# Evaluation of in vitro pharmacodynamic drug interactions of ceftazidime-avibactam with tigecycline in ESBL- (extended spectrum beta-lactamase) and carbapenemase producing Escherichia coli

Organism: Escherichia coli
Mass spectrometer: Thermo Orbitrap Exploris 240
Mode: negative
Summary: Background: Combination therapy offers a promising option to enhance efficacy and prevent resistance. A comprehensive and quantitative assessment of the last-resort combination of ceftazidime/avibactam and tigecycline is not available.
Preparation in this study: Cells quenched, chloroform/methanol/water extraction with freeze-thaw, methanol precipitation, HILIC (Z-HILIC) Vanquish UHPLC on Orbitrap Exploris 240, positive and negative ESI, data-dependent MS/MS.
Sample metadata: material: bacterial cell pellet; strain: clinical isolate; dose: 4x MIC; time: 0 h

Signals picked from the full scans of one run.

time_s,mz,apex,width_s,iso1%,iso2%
532,867.019,2.7e5,9,-,-
532,768.020,2.7e5,15,-,-
532,127.997,2.5e5,6,-,-
532,358.996,2.0e5,6,-,-
532,692.990,2.0e5,4,-,-
533,70.338,1.5e6,9,-,-
533,447.035,5.7e5,18,-,-
533,872.036,4.8e5,5,-,-
533,76.256,4.2e5,5,-,-
533,523.001,2.3e5,7,-,-
533,88.561,2.1e5,6,-,-
533,784.028,1.9e5,4,-,-
533,456.017,1.0e6,9,-,-
533,79.450,6.0e5,7,-,-
533,96.758,4.6e5,6,-,-
533,446.982,4.1e5,9,-,-
533,137.759,2.3e5,7,-,-
534,797.542,1.2e6,9,-,-
534,756.540,7.1e5,6,-,-
535,469.047,9.9e5,11,-,-
535,872.538,3.9e5,10,-,-
535,865.028,3.6e5,10,-,-
535,469.165,3.5e5,11,-,-
535,463.012,2.6e5,17,-,-
535,783.025,8.3e5,7,-,-
535,305.097,5.0e5,12,-,-
535,386.925,4.8e5,10,-,-
535,387.133,4.8e5,12,-,-
535,76.257,4.1e5,9,-,-
535,826.018,2.3e5,11,-,-
536,305.012,1.1e6,14,-,-
536,472.037,5.0e5,11,-,-
536,283.029,4.7e5,39,-,-
536,850.023,3.0e5,7,-,-
536,222.975,2.2e5,12,-,-
536,550.855,1.9e5,10,-,-
537,498.056,5.2e5,7,-,-
537,96.758,3.7e5,6,-,-
537,223.065,2.1e5,12,-,-
537,738.999,2.7e5,11,-,-
537,140.972,2.3e5,6,-,-
537,82.003,2.2e5,8,-,-
537,509.022,1.6e5,17,-,-
538,305.035,1.0e6,5,-,-
538,387.013,8.5e5,8,-,-
538,365.032,4.2e5,30,-,-
538,580.059,4.4e5,7,-,-
538,387.128,4.1e5,11,-,-
538,358.995,2.3e5,9,-,-
538,744.065,2.0e5,7,-,-
538,155.033,1.9e5,8,-,-
538,627.018,1.7e5,8,-,-
538,621.024,1.5e5,4,-,-
539,141.040,1.4e6,5,-,-
539,338.057,1.0e6,7,-,-
539,666.068,6.2e5,5,-,-
539,813.015,1.8e5,7,-,-
540,170.044,1.4e6,6,-,-
540,420.060,1.3e6,7,-,-
540,584.065,7.1e5,6,-,-
540,416.053,5.8e5,7,-,-
540,158.939,2.8e5,9,-,-
540,92.048,1.6e6,12,-,-
540,502.063,1.1e6,7,-,-
540,334.050,7.2e5,5,-,-
540,256.054,6.6e5,5,-,-
540,748.071,3.8e5,6,-,-
540,662.062,3.3e5,6,-,-
540,529.038,3.2e5,7,-,-
540,727.019,2.3e5,7,-,-
540,749.031,1.7e5,6,-,-
541,88.040,8.8e5,12,-,-
541,305.039,3.0e5,7,-,-
541,486.006,1.7e5,11,-,-
541,492.991,1.7e5,13,-,-
541,830.074,1.3e5,3,-,-
542,141.014,2.0e6,7,-,-
542,172.958,2.8e5,15,-,-
542,269.212,1.4e5,168,-,-
542,390.001,3.4e5,12,-,-
542,650.012,1.1e5,7,-,-
543,196.994,3.5e5,12,-,-
543,345.016,3.1e5,17,-,-
543,99.006,1.2e5,7,-,-
543,116.072,9.1e4,8,-,-
543,141.021,1.3e6,14,-,-
543,143.992,1.0e6,33,-,-
543,472.004,2.3e5,12,-,-
543,381.010,1.6e5,22,-,-
543,307.998,1.4e5,6,-,-
543,263.012,1.4e5,4,-,-
543,225.995,1.3e5,7,-,-
543,569.092,1.0e5,4,-,-
544,241.081,8.7e5,5,10,-
544,656.996,2.2e5,19,-,-
544,487.090,1.8e5,4,-,-
544,821.002,1.6e5,6,-,-
544,134.047,1.4e5,4,-,-
544,552.991,1.3e5,9,-,-
544,523.001,1.3e5,7,-,-
544,308.031,1.1e5,4,-,-
544,363.986,1.0e5,4,-,-
544,154.058,9.4e4,37,-,-
545,61.988,1.6e6,7,-,-
545,122.065,1.4e6,2,-,-
545,485.003,9.7e5,19,-,-
545,159.078,7.8e5,6,-,-
545,323.084,2.9e5,4,-,-
545,405.087,2.2e5,5,-,-
545,574.993,2.2e5,12,-,-
546,427.019,2.8e5,25,-,-
546,410.988,1.3e5,7,-,-
546,634.993,8.6e4,9,-,-
546,61.988,1.4e6,3,-,-
546,143.024,9.9e4,4,-,-
547,614.082,5.3e5,8,18,-
547,545.015,1.3e5,14,-,-
547,349.122,1.2e5,5,-,-
547,304.131,1.0e5,3,-,-
548,450.077,1.4e6,9,8,3
548,696.085,2.9e5,7,-,-
548,200.054,2.7e5,10,-,-
548,190.052,2.7e5,16,-,-
548,518.064,1.3e5,6,-,-
548,111.020,1.3e5,161,-,-
548,367.071,1.1e5,6,-,-
548,282.252,9.2e4,109,-,-
548,595.130,7.8e4,6,-,-
548,207.042,1.9e6,10,-,-
548,267.118,1.4e6,7,-,-
548,368.074,1.3e6,9,7,3
548,286.071,9.8e5,11,-,-
548,532.080,8.6e5,9,11,6
548,203.064,4.0e5,9,-,-
548,76.032,3.1e5,11,-,-
548,180.023,1.4e5,10,-,-
548,263.105,1.2e5,7,-,-
548,203.029,8.8e4,13,-,-
548,449.074,7.6e4,10,-,-
549,118.051,2.1e5,11,-,-
549,266.115,1.9e5,6,-,-
549,206.039,1.4e5,9,-,-
549,431.125,1.1e5,4,-,-
549,285.067,8.1e4,6,-,-
550,778.088,1.5e5,8,-,-
550,354.058,1.2e5,14,-,-
550,600.067,9.2e4,7,-,-
550,513.127,8.9e4,8,-,-
550,299.006,2.2e5,43,-,-
550,272.173,9.6e4,3,-,-
551,121.061,2.5e5,12,-,-
552,61.988,1.6e6,5,-,-
552,73.030,3.8e5,25,-,-
552,436.062,1.4e5,14,-,-
553,83.025,2.6e5,12,-,-
553,140.995,3.0e5,7,-,-
553,352.214,2.2e5,22,-,-
554,141.019,1.8e6,5,-,-
554,179.038,4.6e5,30,-,-
554,85.030,2.2e5,5,-,-
554,267.072,8.9e4,14,-,-
555,141.014,5.9e5,13,-,-
555,258.182,3.2e5,6,15,-
555,266.074,9.6e4,10,-,-
555,297.244,9.3e4,53,-,-
555,158.989,8.9e4,104,-,-
556,61.988,1.9e6,5,-,-
556,688.492,1.4e5,10,-,-
556,361.055,8.0e4,6,-,-
556,85.030,3.4e5,3,-,-
556,137.105,2.8e5,241,-,-
556,266.079,2.0e5,20,-,-
556,223.027,1.8e5,22,-,-
556,235.974,1.3e5,133,-,-
556,375.179,1.3e5,25,-,-
556,294.179,1.2e5,15,-,-
556,253.145,9.9e4,11,-,-
556,114.056,8.1e4,38,-,-
556,448.150,7.9e4,6,-,-
556,235.122,7.7e4,21,-,-
557,119.017,6.2e5,21,6,-
557,307.068,2.9e5,9,10,-
557,222.030,2.4e5,14,15,-
557,367.089,1.6e5,8,-,-
557,167.033,9.7e4,8,-,-
558,303.034,1.3e5,9,-,-
559,140.995,2.5e5,4,-,-
559,222.034,1.4e5,12,-,-
560,119.017,6.5e5,12,5,-
560,323.045,2.8e5,12,-,-
560,493.085,8.9e4,9,-,-
560,276.992,9.0e4,11,-,-
561,112.986,1.1e5,87,-,-
561,425.059,9.4e4,9,-,-
562,203.023,1.4e5,128,-,-
563,61.018,2.1e6,4,-,-
564,234.976,8.8e4,58,-,-
566,156.991,9.0e5,83,-,-
566,158.939,2.8e5,24,-,-
566,85.030,1.4e5,5,-,-
567,83.025,4.9e5,14,-,-
568,129.976,1.6e5,16,-,-
568,86.000,8.6e4,143,-,-
569,155.002,2.6e5,51,-,-
570,61.018,2.0e6,3,-,-
570,73.030,3.5e5,3,-,-
570,141.040,1.6e5,7,-,-
571,61.018,2.0e6,3,-,-
571,141.021,2.4e5,14,-,-
572,201.026,9.2e5,142,8,-
572,116.973,2.3e5,13,-,-
574,213.017,2.2e5,8,-,-
575,83.025,4.7e5,5,-,-
577,140.995,1.1e5,5,-,-
577,141.040,1.1e5,6,-,-
578,89.024,3.3e5,44,-,-
578,140.994,1.1e5,3,-,-
580,83.025,4.4e5,6,-,-
580,140.995,7.7e4,2,-,-
581,61.018,1.9e6,3,-,-
582,92.048,2.9e5,41,-,-
582,202.026,1.1e5,134,-,-
583,77.029,3.0e5,2,-,-
583,132.868,2.7e5,18,-,-
584,61.018,2.1e6,4,-,-
585,74.025,3.0e5,3,-,-
585,179.038,1.3e5,6,-,-
585,168.003,7.9e4,26,-,-
585,61.018,2.0e6,3,-,-
586,172.958,2.5e5,61,-,-
586,141.021,1.3e5,3,-,-
587,83.025,5.0e5,4,5,-
587,89.025,3.4e5,9,4,-
587,180.924,1.0e5,45,-,-
587,162.940,8.3e4,26,-,-
587,141.041,7.9e4,5,-,-
587,74.025,5.2e5,3,2,3
587,159.032,3.8e5,7,-,-
587,119.947,2.2e5,36,-,-
587,162.006,1.8e5,6,-,-
587,156.028,9.8e4,7,-,-
588,77.029,1.9e6,7,-,-
588,388.075,9.9e4,15,11,-
588,293.029,9.7e4,16,-,-
588,244.167,8.5e4,6,-,-
589,142.021,6.6e5,3,-,-
590,145.062,6.9e5,2,-,-
590,74.025,4.4e5,5,-,-
590,121.944,8.6e4,36,-,-
590,232.925,8.7e4,104,-,-
591,61.018,2.0e6,3,-,-
591,142.020,6.8e5,11,-,-
592,89.024,3.3e5,5,-,-
592,61.018,2.1e6,8,-,-
592,230.040,8.3e5,6,5,-
593,145.062,1.5e6,6,5,-
593,227.065,4.3e5,7,9,-
593,179.056,2.8e5,13,-,-
594,61.018,1.9e6,3,-,-
594,73.030,3.7e5,14,-,-
594,320.048,1.1e5,20,-,-
594,309.068,7.8e4,7,13,-
596,127.001,7.6e5,9,-,-
598,160.083,8.3e5,7,-,-
599,83.025,3.8e5,34,-,-
600,142.021,5.3e5,5,3,-
600,125.043,3.6e5,7,5,-
600,130.992,1.5e5,7,-,-
601,134.866,9.0e4,99,-,-
602,61.018,1.9e6,2,-,-
602,160.083,1.1e6,4,-,-
602,284.137,9.0e4,6,15,-
602,242.086,1.3e5,45,-,-
603,134.865,1.5e5,101,-,-
603,141.021,1.1e5,14,-,-
605,155.002,3.1e5,14,-,-
605,132.868,2.9e5,27,-,-
605,250.982,1.3e5,48,-,-
606,142.021,4.9e5,7,-,-
606,73.030,3.9e5,8,-,-
606,784.150,8.2e4,6,30,-
608,61.018,2.1e6,6,-,-
608,278.001,8.4e4,43,-,-
609,251.077,2.8e5,5,10,-
609,107.039,1.0e5,7,-,-
609,239.074,9.3e5,6,-,-
609,77.029,5.7e5,9,-,-
609,291.114,1.9e5,9,-,-
609,154.062,1.8e5,12,8,-
609,166.001,1.6e5,10,-,-
609,282.008,1.0e5,6,-,-
610,61.018,1.9e6,4,-,-
610,190.046,7.2e5,9,2,1
610,245.060,5.1e5,18,-,-
615,259.130,2.3e5,7,12,-
615,65.015,1.5e5,80,-,-
617,61.018,1.9e6,4,-,-
617,321.050,2.3e5,8,11,-
619,155.002,3.3e5,11,-,-
620,308.099,7.6e4,11,-,-
622,61.018,2.0e6,3,-,-
622,237.062,1.2e5,23,-,-
623,377.092,1.1e5,66,-,-
624,61.018,1.9e6,2,-,-
624,141.013,7.6e4,12,-,-
625,136.863,7.8e4,22,-,-
625,61.988,1.6e5,3,-,-
626,73.030,4.0e5,8,-,-
627,61.018,1.9e6,3,-,-
627,132.868,2.7e5,14,-,-
628,61.018,2.0e6,6,-,-
628,179.038,1.2e5,9,-,-
629,172.958,2.2e5,52,-,-
630,61.018,1.9e6,2,-,-
630,259.130,2.3e5,6,10,-
630,256.131,1.7e5,6,13,-
630,131.035,1.6e5,6,-,-
631,61.018,2.0e6,4,-,-
632,73.030,3.9e5,6,-,-
635,116.973,1.0e5,43,-,-
635,132.868,2.2e5,3,-,-
636,155.002,3.7e5,7,-,-
637,65.015,1.5e5,14,-,-
639,73.030,3.8e5,4,-,-
640,61.018,1.8e6,2,-,-
640,245.114,7.9e4,6,13,-
641,160.083,7.4e5,6,-,-
641,174.089,8.4e4,7,-,-
642,155.002,3.7e5,8,-,-
643,61.018,1.9e6,4,-,-
644,61.018,1.9e6,2,-,-
644,73.030,3.9e5,4,-,-
644,83.025,3.1e5,4,-,-
645,61.018,1.9e6,4,-,-
647,73.030,3.8e5,3,-,-
647,127.001,3.3e5,9,-,-
647,83.025,3.1e5,3,-,-
647,131.035,2.4e5,5,-,-
649,330.061,8.5e4,8,12,-
650,155.002,3.7e5,4,-,-
650,131.035,3.1e5,3,-,-
652,243.028,2.7e5,7,8,-
652,61.018,2.0e6,8,-,-
652,116.929,3.5e5,24,-,-
652,276.023,3.3e5,77,3,-
652,119.947,1.3e5,22,-,-
654,134.895,4.0e5,7,-,-
655,89.024,3.1e5,11,-,-
655,127.001,3.2e5,5,-,-
656,131.035,3.4e5,13,-,-
656,410.564,1.3e5,6,29,-
657,155.002,3.9e5,5,-,-
658,61.018,1.9e6,3,-,-
658,288.120,4.5e5,7,12,-
658,245.114,2.1e5,6,12,-
660,142.020,2.1e5,4,-,-
661,249.055,7.8e5,7,8,3
661,271.037,1.0e5,7,10,-
662,132.868,2.4e5,7,-,-
662,61.018,1.9e6,4,-,-
663,217.003,7.6e5,144,-,-
663,73.030,4.0e5,4,-,-
664,89.024,3.0e5,3,-,-
665,61.018,2.0e6,7,-,-
666,61.018,2.0e6,4,-,-
667,83.025,3.6e5,25,-,-
668,155.002,4.3e5,15,-,-
668,278.019,1.3e5,77,-,-
670,61.018,1.9e6,4,-,-
670,208.935,1.5e5,74,-,-
670,141.019,1.2e5,4,-,-
671,116.929,4.4e5,26,-,-
671,179.038,1.3e5,44,-,-
671,272.883,1.3e5,25,-,-
672,160.083,7.3e5,15,-,-
673,131.035,2.6e5,30,-,-
673,306.063,2.3e5,6,-,-
675,657.124,9.0e4,9,-,-
675,697.103,8.7e4,9,-,-
675,328.059,1.1e6,10,12,6
675,134.895,9.2e5,3,-,-
675,406.002,8.2e5,5,12,7
675,307.075,5.3e5,6,-,-
675,613.160,4.9e5,4,23,8
675,73.030,4.6e5,15,-,-
675,344.033,3.2e5,10,-,-
675,635.142,2.9e5,6,23,-
675,288.066,1.5e5,7,12,-
675,76.520,1.3e5,6,-,-
675,325.991,1.3e5,5,-,-
676,653.139,1.0e6,5,24,4
676,272.089,4.4e5,6,13,-
676,347.053,2.0e5,6,-,-
676,179.038,1.5e5,7,-,-
676,315.049,1.4e5,6,-,-
676,191.020,9.9e4,4,-,-
677,332.147,1.8e5,6,17,-
677,693.118,1.4e5,6,25,-
677,133.014,1.4e5,7,-,-
677,155.002,5.2e5,12,-,-
